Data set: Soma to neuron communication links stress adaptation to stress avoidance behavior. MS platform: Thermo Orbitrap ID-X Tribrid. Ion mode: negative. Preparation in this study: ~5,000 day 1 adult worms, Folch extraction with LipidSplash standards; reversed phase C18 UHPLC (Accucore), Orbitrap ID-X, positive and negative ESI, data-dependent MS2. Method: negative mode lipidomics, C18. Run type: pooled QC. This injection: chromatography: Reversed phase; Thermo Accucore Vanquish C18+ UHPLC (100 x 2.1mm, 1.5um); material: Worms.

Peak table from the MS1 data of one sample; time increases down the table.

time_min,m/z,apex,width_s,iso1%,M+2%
20.88,977.7796,8.3e4,4,61,-
20.89,927.7645,9.9e4,4,56,17
20.92,953.7793,4.9e4,6,-,-
20.96,967.8090,6.3e4,8,-,-
20.99,901.7489,8.1e4,4,70,-
21.00,965.8014,3.0e5,7,60,-
21.02,915.7646,1.3e5,4,61,29
21.05,941.7802,5.4e4,3,72,-
21.08,929.7802,1.1e5,5,59,-
21.09,955.7954,4.9e4,4,94,23
21.11,903.7646,5.2e4,4,66,28
21.15,917.7803,6.3e4,3,74,25
21.20,993.8323,3.0e5,7,63,22
21.21,287.9839,4.7e4,7,-,-
21.22,943.7955,1.7e5,3,61,30
21.25,990.6255,3.6e5,4,51,14
21.26,957.8111,8.5e4,5,73,-
21.30,931.7958,7.5e4,3,52,21
21.32,945.8110,5.6e4,5,61,-
21.32,287.9838,4.8e4,10,-,-
21.34,289.0342,8.6e4,72,-,-
21.34,294.1789,7.8e4,138,-,-
21.36,1021.8638,2.2e5,6,61,22
21.37,289.9981,1.5e5,183,-,-
21.38,293.1756,3.5e5,265,-,-
21.38,972.8302,7.6e4,4,49,12
21.40,285.9996,3.5e5,193,-,-
21.40,288.9979,3.3e5,169,-,-
21.40,350.0095,1.7e5,27,-,-
21.40,971.8267,1.1e5,4,-,-
21.40,290.0289,4.4e4,62,-,-
21.40,311.2055,4.3e4,12,-,-
21.41,1018.6570,1.8e5,3,58,21
21.41,289.0304,1.1e5,42,32,-
21.41,305.9866,7.9e4,28,-,-
21.41,368.2414,5.1e4,7,-,-
21.42,341.1453,4.5e4,77,-,-
21.43,289.9924,1.8e5,181,-,-
21.44,288.0046,5.5e4,35,-,-
21.44,287.9858,4.7e4,2,-,-
21.45,959.8269,6.2e4,4,59,33
21.53,310.2022,2.1e5,48,-,-
21.53,512.2442,5.1e4,12,-,-
21.54,287.9839,5.2e4,21,-,-
21.57,1046.6883,7.4e4,4,66,26
21.60,265.9467,7.5e4,42,-,-
21.61,263.9496,2.0e5,69,6,-
21.61,990.8328,5.5e4,5,68,30
21.62,286.0360,6.5e4,82,-,-
21.68,301.2171,6.8e4,264,-,-
21.69,474.9638,6.0e4,107,-,-
21.70,283.2559,5.7e4,12,-,-
21.70,1004.8484,4.9e4,8,64,-
21.70,372.9714,7.3e4,86,-,-
21.71,1222.0423,1.1e5,6,82,-
21.72,432.9532,1.1e5,128,-,-
21.79,346.2595,1.6e5,286,-,-
21.79,283.2542,5.7e4,20,-,-
21.79,1018.8640,5.4e4,5,75,32
21.82,257.2398,6.5e4,144,-,-
21.83,283.2546,5.5e4,13,-,-
21.84,353.1964,5.0e4,59,-,-
21.84,275.1651,4.4e4,259,-,-
21.85,1250.0735,9.5e4,8,-,-
21.85,369.2827,8.7e4,157,-,-
21.85,1304.1657,8.3e4,4,120,74
21.85,1307.1385,6.5e4,4,126,63
21.85,288.0046,4.8e4,25,-,-
21.88,283.2744,6.7e4,127,-,-
21.88,290.9686,2.8e5,104,-,-
21.88,391.3056,8.3e4,242,-,-
21.88,1251.0770,7.6e4,8,-,-
21.91,341.9656,1.1e5,87,-,-
21.93,283.2551,6.2e4,15,-,-
21.94,287.9838,4.3e4,21,-,-
21.96,389.2916,8.2e4,231,-,-
22.07,391.3145,7.1e4,209,-,-
22.07,283.2548,5.1e4,11,-,-
22.10,277.1807,1.6e5,277,-,-
22.11,391.2884,5.1e4,123,-,-
22.12,283.2550,5.6e4,11,-,-
22.16,507.3539,1.2e5,288,-,-
22.18,283.2764,4.6e4,2,-,-
22.19,418.3252,4.5e4,155,-,-
22.20,283.2553,5.1e4,9,-,-
22.25,283.2548,6.4e4,10,-,-
22.25,417.3218,1.6e5,252,-,-
22.25,292.1917,1.0e5,423,24,-
22.26,311.2954,8.5e4,266,-,-
22.36,311.1685,5.5e4,227,-,-
22.37,297.9891,5.2e4,127,16,-
22.39,299.2015,8.8e4,260,-,-
22.39,399.3295,4.4e4,145,-,-
22.43,283.2542,5.4e4,14,-,-
22.51,283.2559,5.9e4,8,-,-
22.58,325.1842,5.4e4,254,-,-
22.59,283.2544,5.7e4,11,-,-
22.61,473.2177,4.8e4,151,-,-
22.64,285.2711,1.2e5,250,-,-
22.64,283.2558,7.3e4,3,-,-
22.64,451.3246,9.1e4,275,-,-
22.75,283.2551,6.8e4,11,-,-
22.92,283.2724,5.7e4,49,-,-
23.03,683.1005,7.0e4,342,-,-
23.03,283.2559,7.1e4,11,-,-
23.18,283.2538,5.7e4,15,-,-
23.29,385.3140,6.1e4,213,-,-
23.32,387.9555,8.4e4,277,-,-
23.40,283.2550,5.5e4,15,-,-
23.42,283.2551,5.9e4,15,-,-
23.55,283.2550,5.4e4,13,-,-
23.64,265.1478,5.8e4,244,-,-
23.67,283.2550,5.1e4,14,-,-
23.74,283.2545,5.3e4,24,-,-
23.90,283.2741,5.4e4,33,-,-
23.98,283.2552,5.6e4,29,-,-
24.21,283.2738,4.9e4,10,-,-
24.29,613.5592,4.8e4,138,-,-
24.37,283.2743,4.5e4,28,-,-
24.39,283.2761,4.4e4,2,-,-
24.55,463.3455,6.4e4,254,-,-
24.56,283.2555,5.2e4,16,-,-
24.67,283.2558,5.5e4,4,-,-
24.76,283.2723,4.6e4,17,-,-
24.79,283.2558,4.5e4,5,-,-
24.85,292.0249,9.1e4,291,-,-
24.86,283.2555,5.6e4,24,-,-
25.10,283.2740,4.4e4,9,-,-
25.15,283.2559,5.4e4,10,-,-
25.35,337.2359,1.6e5,237,-,-
25.41,283.2739,4.4e4,17,-,-
25.47,283.2555,4.7e4,16,-,-
25.59,283.2547,4.7e4,19,-,-
25.75,265.0481,1.5e5,279,-,-
25.90,452.0159,4.7e4,143,-,-
25.95,365.9558,5.8e4,145,-,-
26.01,447.2700,1.0e5,187,-,-
26.03,283.2559,5.1e4,11,-,-
26.09,367.0384,1.8e5,200,-,-
26.09,307.9975,1.0e5,130,-,-
26.09,419.2387,6.4e4,170,-,-
26.10,392.9747,5.3e4,128,-,-
26.12,365.2670,2.9e5,248,26,-
26.12,285.0355,1.4e5,213,-,-
26.15,447.9589,4.3e4,86,-,-
26.15,283.2559,4.7e4,7,-,-
26.16,280.9785,7.9e4,148,-,-
26.32,255.0484,5.2e4,10,-,-
26.33,390.0003,1.5e5,142,-,-
26.33,449.0414,1.4e5,143,-,-
26.33,369.9970,1.1e5,240,-,-
26.33,362.9813,8.4e4,133,-,-
26.33,531.0446,8.3e4,86,22,-
26.33,613.0474,6.9e4,8,-,-
26.33,444.9843,5.2e4,113,-,-
26.33,355.9948,4.4e4,7,-,-
26.35,797.0406,2.4e5,4,-,-
26.35,291.0073,2.2e5,7,-,-
26.35,373.0102,1.9e5,7,-,-
26.35,317.9766,1.7e5,7,-,-
26.35,537.0164,1.5e5,5,-,-
26.35,481.9821,1.5e5,5,-,-
26.35,399.9791,1.4e5,5,-,-
26.35,455.0133,1.4e5,6,-,-
26.35,554.0065,1.2e5,8,-,-
26.35,472.0034,1.1e5,94,-,-
26.35,879.0435,1.1e5,4,-,-
26.35,619.0193,1.1e5,5,-,-
26.35,463.0119,8.9e4,6,-,-
26.35,701.0224,7.8e4,4,-,-
26.35,636.0095,7.7e4,6,-,-
26.35,321.0178,7.6e4,6,-,-
26.35,567.0267,7.1e4,6,-,-
26.35,485.0236,6.8e4,7,-,-
26.35,718.0125,6.2e4,6,-,-
26.35,505.2653,5.6e4,9,-,-
26.35,563.9857,5.6e4,5,-,-
26.35,283.0285,5.1e4,4,-,-
26.35,294.9868,5.1e4,13,-,-
26.35,526.9878,4.9e4,9,-,-
26.35,401.0049,4.6e4,7,-,-
26.36,757.0258,2.2e5,7,24,-
26.36,398.9816,1.8e5,6,-,-
26.36,839.0285,1.8e5,5,-,-
26.36,480.9846,1.7e5,6,-,-
26.36,316.9787,1.3e5,8,-,-
26.36,407.1919,1.2e5,9,-,-
26.36,299.0060,1.2e5,6,-,-
26.36,485.0029,1.0e5,6,-,-
26.36,403.0207,9.6e4,6,-,-
26.36,381.0089,9.2e4,6,-,-
26.36,562.9878,8.3e4,6,-,-
26.36,402.9997,8.2e4,6,-,-
26.36,567.0062,8.1e4,6,-,-
26.36,465.2339,7.8e4,6,-,-
26.36,477.2338,7.4e4,10,30,-
26.36,449.2388,7.2e4,6,-,-
26.36,400.9768,7.0e4,6,-,-
26.36,395.1918,6.8e4,9,-,-
26.36,475.2544,6.3e4,9,-,-
